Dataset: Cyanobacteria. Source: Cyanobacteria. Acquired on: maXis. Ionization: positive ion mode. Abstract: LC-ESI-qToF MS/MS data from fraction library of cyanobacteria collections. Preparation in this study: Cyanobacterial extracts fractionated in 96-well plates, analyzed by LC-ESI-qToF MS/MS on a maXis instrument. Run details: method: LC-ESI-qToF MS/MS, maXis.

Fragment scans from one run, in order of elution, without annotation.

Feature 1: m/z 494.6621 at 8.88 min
<peaks>
158.9694(96%)
181.8611(49%)
219.9129(46%)
226.9512(100%)
242.2872(55%)
254.1387(59%)
270.3112(41%)
283.2573(53%)
288.9162(91%)
295.1950(52%)
352.7220(48%)
357.1416(45%)
424.8856(42%)
455.8120(43%)
465.1971(49%)
472.7895(42%)
487.8907(47%)
</peaks>

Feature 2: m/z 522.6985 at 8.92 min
<peaks>
184.8978(84%)
221.9389(51%)
233.1575(60%)
240.2502(53%)
251.2037(57%)
260.9304(54%)
270.3127(100%)
270.9729(56%)
301.1822(64%)
322.9058(83%)
332.1420(54%)
357.1492(56%)
362.9370(63%)
392.8617(54%)
410.1602(56%)
413.2285(67%)
443.3162(71%)
446.8760(56%)
480.1383(57%)
480.5177(59%)
485.3012(54%)
488.1634(60%)
490.2714(60%)
498.5047(70%)
506.5558(53%)
516.0038(54%)
517.2837(60%)
520.5740(90%)
</peaks>

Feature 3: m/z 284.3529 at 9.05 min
<peaks>
70.9642(43%)
75.0819(42%)
109.0978(49%)
110.1043(44%)
116.1051(100%)
125.0952(48%)
129.1240(46%)
130.1230(96%)
137.1284(48%)
141.1275(47%)
167.1848(56%)
168.0581(54%)
175.0078(45%)
180.1783(42%)
189.2230(43%)
195.1785(44%)
198.8314(52%)
241.1774(53%)
242.2459(55%)
244.0068(44%)
261.7516(42%)
263.0602(47%)
265.2560(56%)
266.2421(44%)
268.2990(83%)
279.0179(43%)
282.2244(43%)
282.2793(62%)
</peaks>

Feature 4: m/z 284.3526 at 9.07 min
<peaks>
77.9834(63%)
97.0631(63%)
98.1009(60%)
100.0736(63%)
103.0977(49%)
111.0835(49%)
117.0846(58%)
121.0994(56%)
128.8278(53%)
139.1136(100%)
141.1628(57%)
168.8688(70%)
176.0674(60%)
180.0605(44%)
182.1626(62%)
217.1107(53%)
219.1384(56%)
241.8790(46%)
242.0740(61%)
247.1964(56%)
247.2384(85%)
252.8342(53%)
255.0887(54%)
260.9567(66%)
269.2272(52%)
282.2761(90%)
</peaks>

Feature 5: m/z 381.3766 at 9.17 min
<peaks>
107.9656(98%)
110.1035(67%)
118.8517(87%)
133.9885(87%)
158.9644(73%)
188.1039(87%)
198.9955(85%)
205.1557(73%)
215.0562(71%)
226.9431(75%)
239.2390(67%)
252.8802(81%)
270.2779(83%)
295.1733(92%)
301.0996(77%)
301.2101(75%)
312.8860(87%)
314.8385(71%)
332.9567(75%)
343.1376(73%)
363.3028(100%)
365.3384(98%)
379.1657(67%)
379.1928(71%)
379.3130(73%)
379.8441(85%)
</peaks>

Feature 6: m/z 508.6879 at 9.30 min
<peaks>
151.8389(100%)
176.8330(73%)
189.0085(78%)
226.9613(87%)
253.2666(73%)
256.2965(62%)
258.3105(90%)
306.8969(67%)
318.8023(63%)
371.1573(60%)
371.2076(82%)
395.3364(58%)
402.0746(93%)
403.1006(60%)
408.8174(63%)
421.2248(62%)
440.8539(62%)
471.2696(70%)
481.8156(65%)
506.3691(68%)
</peaks>

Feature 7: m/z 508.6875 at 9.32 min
<peaks>
184.8896(83%)
243.1172(74%)
256.3014(55%)
256.8706(85%)
288.9241(77%)
306.8968(94%)
362.9392(81%)
381.1835(81%)
431.7562(77%)
439.1512(60%)
461.7206(85%)
488.9389(100%)
</peaks>

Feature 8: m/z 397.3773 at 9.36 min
<peaks>
208.9551(49%)
209.1565(57%)
223.0959(57%)
242.0881(49%)
257.2369(64%)
259.9181(58%)
262.9228(92%)
263.1230(51%)
267.7098(59%)
286.3159(100%)
299.1556(64%)
308.1878(52%)
311.1886(51%)
313.1724(100%)
315.1569(86%)
331.1648(53%)
340.3276(52%)
344.2719(53%)
355.3139(54%)
357.1526(51%)
361.2541(54%)
370.9889(60%)
373.2420(52%)
375.8721(56%)
380.2787(62%)
395.2505(51%)
395.2899(58%)
395.3757(52%)
</peaks>

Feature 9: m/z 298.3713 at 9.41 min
<peaks>
115.0925(4%)
125.0967(6%)
184.8906(5%)
220.9320(4%)
232.1223(5%)
238.2496(4%)
252.8761(5%)
256.0861(4%)
256.2628(100%)
257.2676(15%)
258.1156(4%)
258.2708(5%)
259.2837(4%)
279.1294(5%)
280.3008(5%)
282.2763(4%)
</peaks>

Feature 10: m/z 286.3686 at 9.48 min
<peaks>
90.0115(14%)
107.1245(12%)
121.9703(16%)
158.9604(13%)
161.1075(14%)
183.8747(11%)
184.0097(12%)
185.8605(17%)
199.1091(12%)
220.9307(13%)
224.9556(13%)
225.2601(16%)
233.1705(13%)
234.2199(15%)
238.9021(12%)
253.0970(12%)
261.8866(14%)
266.2484(12%)
268.3022(28%)
269.2731(14%)
269.3060(11%)
279.9358(12%)
280.0124(12%)
284.1093(12%)
284.2949(100%)
284.3352(23%)
</peaks>

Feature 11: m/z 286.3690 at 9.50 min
<peaks>
154.0592(18%)
187.1456(12%)
207.1393(16%)
212.8165(13%)
220.9329(24%)
225.2391(14%)
228.2382(17%)
243.8963(13%)
247.1808(16%)
262.8888(13%)
266.2092(11%)
269.2924(16%)
276.2195(18%)
284.2927(100%)
284.3421(19%)
</peaks>

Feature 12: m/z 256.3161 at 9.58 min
<peaks>
101.0032(72%)
111.1190(69%)
120.8476(72%)
121.1037(62%)
126.9264(82%)
133.1056(75%)
155.1055(62%)
156.1605(66%)
170.0056(80%)
187.1672(77%)
191.1764(64%)
203.0135(66%)
207.1736(49%)
214.9202(61%)
215.0515(57%)
228.0697(70%)
230.8758(67%)
235.8943(82%)
238.2533(75%)
239.2602(100%)
240.2630(84%)
240.2846(67%)
</peaks>

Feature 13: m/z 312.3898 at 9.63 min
<peaks>
116.1220(30%)
143.0294(24%)
154.9594(27%)
168.0036(25%)
169.9953(24%)
176.0224(28%)
176.9899(23%)
186.2266(26%)
223.0436(26%)
225.0151(24%)
226.9468(27%)
234.7620(28%)
235.8272(23%)
242.8484(29%)
242.9011(24%)
250.9709(22%)
253.0841(23%)
255.1204(23%)
259.8617(27%)
288.1039(21%)
307.3167(25%)
310.1298(49%)
310.3098(100%)
</peaks>

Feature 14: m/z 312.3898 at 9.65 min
<peaks>
135.0508(50%)
141.0420(41%)
158.8876(45%)
162.0812(43%)
213.2376(50%)
216.1033(43%)
219.9727(46%)
246.1557(34%)
264.8280(34%)
270.2746(29%)
272.2621(41%)
275.1952(37%)
288.1107(40%)
301.3465(43%)
310.1288(41%)
310.3097(100%)
</peaks>

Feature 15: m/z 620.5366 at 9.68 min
<peaks>
158.9657(54%)
216.9206(47%)
226.9527(50%)
232.1268(100%)
248.1269(65%)
263.2637(55%)
282.2947(59%)
291.1725(51%)
296.3042(44%)
309.6903(74%)
310.8048(45%)
312.3326(72%)
324.3205(51%)
418.8664(45%)
523.5889(50%)
577.2948(59%)
602.6078(50%)
617.4031(54%)
617.9447(72%)
618.4315(95%)
618.5694(37%)
618.9332(46%)
</peaks>

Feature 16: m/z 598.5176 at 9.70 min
<peaks>
158.9657(57%)
177.1175(66%)
226.9474(100%)
227.9541(60%)
233.1830(72%)
243.1747(68%)
254.1400(72%)
288.9293(72%)
336.2533(75%)
363.1768(60%)
363.9284(69%)
368.2413(76%)
420.7827(69%)
430.9193(99%)
431.9081(60%)
461.2622(79%)
467.1009(81%)
479.0583(60%)
542.7377(81%)
545.8246(90%)
554.9973(62%)
595.2988(88%)
595.3558(93%)
595.4590(62%)
596.3011(93%)
596.3693(87%)
596.4098(62%)
596.9322(59%)
</peaks>

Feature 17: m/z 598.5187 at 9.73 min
<peaks>
188.0344(22%)
226.9519(62%)
235.1273(29%)
257.0474(26%)
262.0867(24%)
265.9664(24%)
281.0092(24%)
297.3298(25%)
302.2010(22%)
362.9341(34%)
374.8880(25%)
394.7973(28%)
396.7766(23%)
407.3049(23%)
424.8947(26%)
430.9080(59%)
488.8719(22%)
530.7662(22%)
562.3575(31%)
587.5566(26%)
588.3865(29%)
589.8740(23%)
595.3043(24%)
595.3741(24%)
595.9180(36%)
596.2216(24%)
596.4223(100%)
596.9232(34%)
</peaks>

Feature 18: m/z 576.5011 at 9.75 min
<peaks>
134.0841(57%)
158.9634(45%)
169.2186(49%)
233.1103(43%)
238.9150(63%)
249.1846(49%)
250.1592(46%)
254.1434(45%)
263.1252(46%)
298.1610(55%)
303.8881(45%)
306.9044(57%)
314.7359(53%)
319.3309(43%)
371.1607(43%)
372.1657(47%)
430.9305(45%)
437.3634(55%)
446.2674(45%)
507.1417(62%)
516.5834(48%)
565.8901(53%)
566.4004(60%)
573.2819(53%)
573.9054(100%)
574.3257(68%)
574.4068(55%)
574.6141(43%)
</peaks>

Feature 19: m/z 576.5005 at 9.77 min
<peaks>
165.0824(39%)
226.9524(100%)
227.0444(37%)
227.9538(36%)
249.1881(42%)
257.9517(41%)
265.1597(34%)
276.1612(45%)
288.9211(60%)
306.8887(57%)
350.3140(33%)
374.9044(41%)
405.8015(38%)
439.1521(36%)
439.2576(38%)
441.2968(35%)
442.8720(33%)
443.8712(64%)
480.7899(36%)
538.4551(34%)
560.5485(44%)
566.3850(41%)
572.2780(37%)
573.3891(96%)
573.9067(69%)
574.3785(55%)
574.4263(73%)
574.9109(80%)
</peaks>

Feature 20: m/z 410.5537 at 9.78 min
<peaks>
130.1621(100%)
186.2167(75%)
214.2510(77%)
240.2736(64%)
242.2764(75%)
269.3035(68%)
305.1837(87%)
324.2283(84%)
343.1265(75%)
345.2527(73%)
363.2042(71%)
371.1548(57%)
371.2150(66%)
408.2180(73%)
408.2743(70%)
</peaks>

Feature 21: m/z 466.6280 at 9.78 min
<peaks>
125.1334(79%)
185.8775(89%)
254.8929(70%)
260.9129(74%)
305.1003(94%)
329.2528(89%)
344.8129(100%)
362.9351(72%)
398.0270(77%)
406.3026(66%)
439.0218(70%)
444.1605(77%)
464.2991(58%)
464.3433(64%)
</peaks>

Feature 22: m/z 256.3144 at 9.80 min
<peaks>
101.0617(59%)
105.0733(100%)
141.1611(75%)
145.1247(81%)
149.1310(63%)
164.1557(97%)
165.1233(69%)
179.1015(81%)
188.9861(73%)
201.1365(66%)
213.9307(78%)
219.1748(66%)
223.1669(78%)
232.0183(76%)
232.0544(71%)
236.1310(90%)
238.2300(68%)
238.2577(59%)
243.0544(81%)
</peaks>

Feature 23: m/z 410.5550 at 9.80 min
<peaks>
227.0504(80%)
265.1078(100%)
295.0124(91%)
352.2906(96%)
371.1717(74%)
</peaks>

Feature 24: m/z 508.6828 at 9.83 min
<peaks>
106.9478(71%)
148.9147(86%)
184.8804(84%)
226.9529(100%)
285.2886(86%)
294.9506(64%)
302.8590(93%)
303.8016(86%)
306.8995(63%)
325.1674(73%)
326.8164(66%)
371.1610(73%)
413.2664(68%)
449.8055(95%)
462.8626(84%)
463.1024(63%)
466.7577(77%)
471.8008(63%)
492.5467(80%)
506.2660(64%)
506.5612(55%)
507.1283(71%)
</peaks>

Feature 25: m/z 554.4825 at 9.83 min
<peaks>
158.9735(86%)
200.9558(71%)
218.9154(73%)
235.1385(63%)
261.1216(76%)
276.1544(73%)
298.9175(59%)
312.3086(85%)
357.1470(71%)
383.2057(68%)
441.3132(86%)
468.7932(70%)
507.5831(59%)
508.5339(64%)
518.3173(70%)
537.0242(80%)
542.8961(71%)
543.3832(81%)
545.2538(75%)
550.8155(70%)
551.3566(56%)
551.6399(100%)
552.5851(71%)
</peaks>

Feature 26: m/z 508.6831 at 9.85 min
<peaks>
158.9736(61%)
165.0542(84%)
219.1807(81%)
256.2937(90%)
270.3148(50%)
284.2992(74%)
284.3318(73%)
288.9232(69%)
356.7601(73%)
359.7844(76%)
362.7115(63%)
367.2235(60%)
370.9889(64%)
371.1559(100%)
391.9845(56%)
434.3856(66%)
448.0942(58%)
465.3707(61%)
473.8217(73%)
478.4935(61%)
488.5301(64%)
489.7968(52%)
506.5217(58%)
506.7058(76%)
</peaks>

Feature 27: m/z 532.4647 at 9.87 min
<peaks>
106.9520(31%)
158.9662(31%)
166.0908(40%)
172.1642(29%)
226.9508(91%)
227.9599(36%)
232.1245(30%)
277.1543(30%)
298.1651(33%)
325.2755(39%)
325.8787(37%)
333.2074(41%)
386.4069(32%)
395.2257(57%)
465.2293(40%)
490.8905(30%)
500.3833(32%)
521.3611(55%)
521.8640(32%)
522.3713(34%)
529.3019(34%)
529.4073(57%)
529.6407(33%)
529.6957(33%)
529.8868(56%)
530.3805(51%)
530.5256(100%)
530.5695(36%)
</peaks>

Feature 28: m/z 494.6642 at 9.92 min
<peaks>
122.0349(18%)
158.9616(15%)
184.0649(17%)
198.2186(15%)
207.0381(17%)
220.9464(18%)
226.9539(100%)
242.2850(26%)
243.2971(15%)
254.2778(14%)
269.2978(16%)
270.3160(50%)
271.3130(15%)
274.8080(15%)
284.2980(16%)
288.9227(14%)
302.3549(15%)
302.8983(16%)
352.2244(17%)
362.3753(14%)
362.9237(22%)
369.9712(14%)
385.1806(20%)
389.9241(14%)
433.3300(16%)
435.1087(14%)
492.5430(16%)
493.0072(20%)
</peaks>

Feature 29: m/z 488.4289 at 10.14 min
<peaks>
116.0552(16%)
118.0507(8%)
145.0120(7%)
172.1150(100%)
172.1462(5%)
173.1174(36%)
174.1102(9%)
174.1487(7%)
216.9357(7%)
218.1075(14%)
226.9544(6%)
230.0885(8%)
260.8485(6%)
288.9283(6%)
404.9159(7%)
421.2245(6%)
439.1497(7%)
441.1366(11%)
442.1455(11%)
444.1378(9%)
446.1459(7%)
453.2896(6%)
468.1517(7%)
477.8318(7%)
484.3476(7%)
485.3685(7%)
486.2588(6%)
486.5036(18%)
</peaks>

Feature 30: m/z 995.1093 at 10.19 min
<peaks>
226.9482(4%)
310.9271(2%)
369.8919(2%)
375.8240(2%)
379.9084(2%)
413.2770(2%)
425.4518(2%)
448.3028(2%)
473.3086(2%)
519.5166(2%)
520.5807(2%)
522.5952(100%)
523.5988(36%)
524.6053(11%)
648.8226(2%)
753.5234(2%)
786.7963(2%)
917.2392(2%)
959.8083(2%)
</peaks>

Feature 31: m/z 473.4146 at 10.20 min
<peaks>
162.9059(4%)
173.0341(4%)
200.9546(13%)
239.2685(4%)
249.0675(22%)
250.0699(8%)
252.8822(5%)
265.9584(4%)
305.1291(38%)
306.1324(15%)
332.7560(5%)
337.0089(4%)
338.9952(5%)
345.6844(4%)
359.7833(4%)
361.1941(61%)
361.3664(5%)
362.1975(19%)
397.2879(4%)
413.2615(7%)
416.7028(5%)
417.2561(100%)
418.2582(35%)
419.2654(7%)
470.3704(5%)
470.4567(4%)
471.0913(6%)
471.3281(7%)
</peaks>

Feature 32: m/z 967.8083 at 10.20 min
<peaks>
158.9632(4%)
200.9554(2%)
301.2090(2%)
326.2440(2%)
363.9392(2%)
420.0278(2%)
449.2309(2%)
451.2786(2%)
473.3051(2%)
474.3156(2%)
492.5517(3%)
493.5576(3%)
494.5662(97%)
495.1611(2%)
495.2334(2%)
495.3003(100%)
495.4903(2%)
495.5698(45%)
495.8830(3%)
496.3043(24%)
496.5686(9%)
497.3052(6%)
498.9094(2%)
502.8638(2%)
536.3223(4%)
619.5621(2%)
894.6867(2%)
</peaks>

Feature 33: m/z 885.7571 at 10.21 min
<peaks>
146.9792(8%)
206.0617(9%)
226.9534(7%)
410.4752(18%)
411.3056(9%)
411.4785(15%)
413.2680(44%)
414.2656(9%)
415.2706(11%)
416.2886(7%)
417.1400(8%)
446.8819(8%)
454.2804(6%)
494.5632(41%)
495.3005(100%)
495.5701(16%)
496.3012(19%)
497.3077(18%)
513.3273(7%)
524.8691(7%)
529.3367(7%)
682.5905(8%)
683.4693(8%)
696.4622(10%)
735.5920(7%)
771.8834(7%)
821.5819(7%)
883.6536(15%)
</peaks>

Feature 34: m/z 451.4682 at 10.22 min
<peaks>
158.9657(17%)
160.9663(17%)
171.1157(22%)
226.9599(18%)
240.2729(26%)
258.9618(22%)
272.9460(17%)
301.1744(20%)
338.1605(17%)
338.8487(23%)
374.3102(27%)
381.3026(20%)
385.1765(22%)
403.0194(18%)
408.9649(27%)
412.8046(21%)
413.2659(100%)
414.2653(21%)
448.4834(18%)
449.2014(24%)
449.3532(21%)
449.3954(17%)
449.4797(26%)
</peaks>

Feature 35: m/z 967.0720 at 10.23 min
<peaks>
108.9695(5%)
146.9879(7%)
197.1404(5%)
220.9333(6%)
226.9545(11%)
249.7877(9%)
294.9398(5%)
305.1690(5%)
318.8684(6%)
352.9026(5%)
356.9320(6%)
362.9207(6%)
421.1786(5%)
422.8831(6%)
424.9150(7%)
451.3800(6%)
465.2191(6%)
494.5680(100%)
495.3014(22%)
495.5705(59%)
496.3004(19%)
496.5767(16%)
497.3019(5%)
522.5961(6%)
538.5875(6%)
557.7521(6%)
579.0986(7%)
908.8416(6%)
</peaks>

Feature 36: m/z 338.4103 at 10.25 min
<peaks>
102.0919(15%)
121.1146(18%)
123.1199(17%)
125.0972(19%)
126.0962(13%)
130.9343(14%)
133.1039(13%)
135.1168(19%)
151.1415(15%)
153.1221(14%)
163.1465(14%)
170.1510(39%)
191.1875(13%)
208.2147(18%)
212.2005(17%)
226.2173(28%)
239.2310(14%)
296.1944(17%)
297.3358(18%)
298.3214(14%)
303.3058(73%)
304.3293(16%)
321.3142(100%)
322.3192(33%)
322.3656(20%)
323.3315(16%)
329.2149(15%)
336.3363(13%)
</peaks>

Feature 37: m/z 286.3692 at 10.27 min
<peaks>
98.0989(3%)
101.9692(3%)
150.9286(2%)
157.8006(3%)
208.7574(3%)
212.8770(2%)
215.0103(2%)
221.9391(2%)
224.9669(2%)
229.2368(2%)
245.8962(2%)
248.8033(2%)
268.7339(2%)
269.2985(3%)
284.2394(2%)
284.2947(100%)
</peaks>

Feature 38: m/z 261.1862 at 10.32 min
<peaks>
120.0632(66%)
134.9070(48%)
138.0613(44%)
181.1187(41%)
193.0041(40%)
194.8940(41%)
215.1558(40%)
219.1021(99%)
230.8932(52%)
246.1735(48%)
249.7296(43%)
259.0248(40%)
259.0926(61%)
259.1185(43%)
259.2809(100%)
</peaks>

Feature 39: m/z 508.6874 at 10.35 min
<peaks>
162.9456(38%)
217.1715(39%)
225.0890(37%)
226.9526(33%)
262.9040(32%)
269.3013(32%)
270.3145(36%)
316.7915(32%)
336.8099(32%)
341.9305(37%)
347.1676(31%)
350.3633(35%)
371.1621(100%)
372.1709(34%)
373.0389(34%)
376.0425(44%)
398.8379(33%)
439.1599(30%)
439.8190(32%)
465.3582(34%)
479.8092(32%)
481.2486(31%)
488.3106(31%)
498.4846(34%)
503.2940(31%)
506.3653(30%)
506.5490(35%)
506.7907(38%)
</peaks>

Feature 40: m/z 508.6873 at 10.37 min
<peaks>
170.8906(32%)
184.8894(33%)
222.0568(31%)
226.9515(100%)
243.9398(32%)
251.1208(32%)
265.1698(40%)
268.3025(32%)
270.3106(59%)
272.8025(35%)
276.1484(32%)
304.9025(38%)
306.9008(84%)
321.8539(33%)
326.1373(43%)
379.9138(35%)
411.8721(34%)
413.2569(33%)
439.1490(48%)
454.4507(40%)
458.8856(32%)
474.3148(35%)
490.9070(36%)
492.5468(64%)
499.3562(39%)
505.3259(33%)
506.3641(34%)
506.5631(32%)
</peaks>

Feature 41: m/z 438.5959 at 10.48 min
<peaks>
152.1235(65%)
172.0243(77%)
187.9542(65%)
199.0997(63%)
215.2463(70%)
226.9497(77%)
228.9924(63%)
243.9371(75%)
259.1396(65%)
302.1705(53%)
371.1656(100%)
372.1554(70%)
374.1656(61%)
381.3043(79%)
401.8036(63%)
436.0588(100%)
</peaks>

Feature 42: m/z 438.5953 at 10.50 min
<peaks>
151.9717(89%)
214.2539(65%)
215.2526(57%)
283.2841(65%)
301.1906(76%)
331.1054(56%)
354.9973(97%)
369.2944(70%)
371.1601(100%)
372.1736(81%)
372.9400(40%)
418.2542(59%)
427.0777(56%)
435.6650(60%)
436.3565(44%)
</peaks>

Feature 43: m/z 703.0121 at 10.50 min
<peaks>
69.9518(7%)
158.9642(14%)
184.0713(12%)
226.9507(58%)
227.9643(8%)
237.1456(8%)
282.8221(9%)
293.8666(7%)
294.9338(14%)
306.8978(7%)
362.9292(21%)
430.9154(100%)
431.9312(7%)
458.3718(7%)
475.3883(6%)
488.4125(7%)
498.9101(10%)
557.8064(7%)
565.1189(7%)
566.9064(25%)
576.3703(7%)
619.4954(10%)
632.6136(6%)
698.6089(7%)
699.4933(7%)
699.5872(8%)
699.7453(8%)
701.4016(22%)
</peaks>

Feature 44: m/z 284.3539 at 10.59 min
<peaks>
74.0372(59%)
80.1026(70%)
97.1101(78%)
105.8963(72%)
115.0417(61%)
125.1328(80%)
139.1229(89%)
181.2345(62%)
185.1177(70%)
187.0829(59%)
194.8697(61%)
198.2142(77%)
205.9127(67%)
207.2053(58%)
217.1253(77%)
220.2294(66%)
226.9533(81%)
230.8729(62%)
243.8882(73%)
244.0654(58%)
244.8992(62%)
252.9290(83%)
256.2626(59%)
263.7701(80%)
264.1775(70%)
266.2805(69%)
268.2974(100%)
282.2723(62%)
</peaks>

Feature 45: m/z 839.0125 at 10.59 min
<peaks>
158.9631(26%)
163.0020(9%)
184.0706(9%)
189.0968(10%)
226.9525(100%)
244.9210(11%)
315.1266(12%)
319.9914(14%)
328.1652(10%)
354.1286(9%)
357.2958(9%)
362.9272(24%)
400.8006(12%)
407.2556(9%)
409.9625(9%)
430.9212(16%)
432.9082(9%)
498.8994(17%)
543.9838(10%)
566.8879(28%)
568.8863(9%)
634.8804(12%)
636.9307(9%)
702.8688(26%)
703.8541(11%)
704.8739(9%)
715.8118(10%)
836.6572(10%)
</peaks>

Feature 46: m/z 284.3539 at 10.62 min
<peaks>
139.1136(100%)
147.1034(69%)
197.0227(73%)
243.8790(65%)
253.1570(76%)
266.2912(100%)
282.3109(84%)
</peaks>

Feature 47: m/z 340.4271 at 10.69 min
<peaks>
135.0068(34%)
184.8863(37%)
198.1806(37%)
265.1842(43%)
282.2807(36%)
294.8809(36%)
322.3198(40%)
338.3378(100%)
338.3708(55%)
</peaks>

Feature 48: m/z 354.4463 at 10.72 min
<peaks>
123.1178(8%)
184.8932(7%)
211.1884(8%)
216.9729(7%)
217.0169(8%)
218.9676(9%)
220.9388(10%)
237.2380(8%)
265.8295(7%)
266.2976(7%)
267.1223(7%)
284.2921(100%)
284.8340(8%)
285.2968(28%)
286.2988(6%)
288.9185(7%)
295.8694(8%)
298.3078(7%)
300.2856(8%)
301.2930(6%)
311.3061(11%)
319.2410(10%)
337.1434(8%)
337.3495(16%)
338.3465(7%)
338.3721(7%)
352.3589(8%)
352.9054(7%)
</peaks>

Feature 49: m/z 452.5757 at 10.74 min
<peaks>
131.1349(64%)
142.9415(65%)
158.9654(58%)
178.9863(70%)
190.9786(52%)
200.1970(100%)
216.9290(52%)
220.2119(51%)
226.9585(49%)
228.2401(49%)
256.2583(49%)
261.0233(55%)
296.8731(51%)
315.0562(61%)
320.8690(59%)
331.9756(51%)
371.1581(49%)
384.2021(55%)
385.2441(55%)
386.1780(56%)
386.2328(50%)
394.4053(51%)
412.1250(49%)
420.7819(59%)
430.9195(51%)
450.2513(48%)
450.2851(54%)
450.4824(49%)
</peaks>

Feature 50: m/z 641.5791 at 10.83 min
<peaks>
165.0127(34%)
176.0622(28%)
218.9194(34%)
219.1091(29%)
226.9506(77%)
253.1256(29%)
287.9286(27%)
336.9428(29%)
343.0404(31%)
357.1647(29%)
371.1552(52%)
374.8721(32%)
436.7800(34%)
493.2496(29%)
504.9312(37%)
507.1402(37%)
553.3010(32%)
574.5152(28%)
575.1115(28%)
577.3659(39%)
606.3545(33%)
610.9147(28%)
611.4209(98%)
611.9431(30%)
638.4738(31%)
638.6172(50%)
639.4031(100%)
639.4861(69%)
</peaks>

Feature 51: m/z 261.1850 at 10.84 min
<peaks>
111.1297(44%)
165.0970(39%)
178.9853(32%)
188.9821(38%)
218.9883(39%)
243.8856(33%)
245.1673(37%)
245.8844(46%)
258.2703(42%)
259.0278(85%)
259.1139(94%)
259.2798(100%)
</peaks>
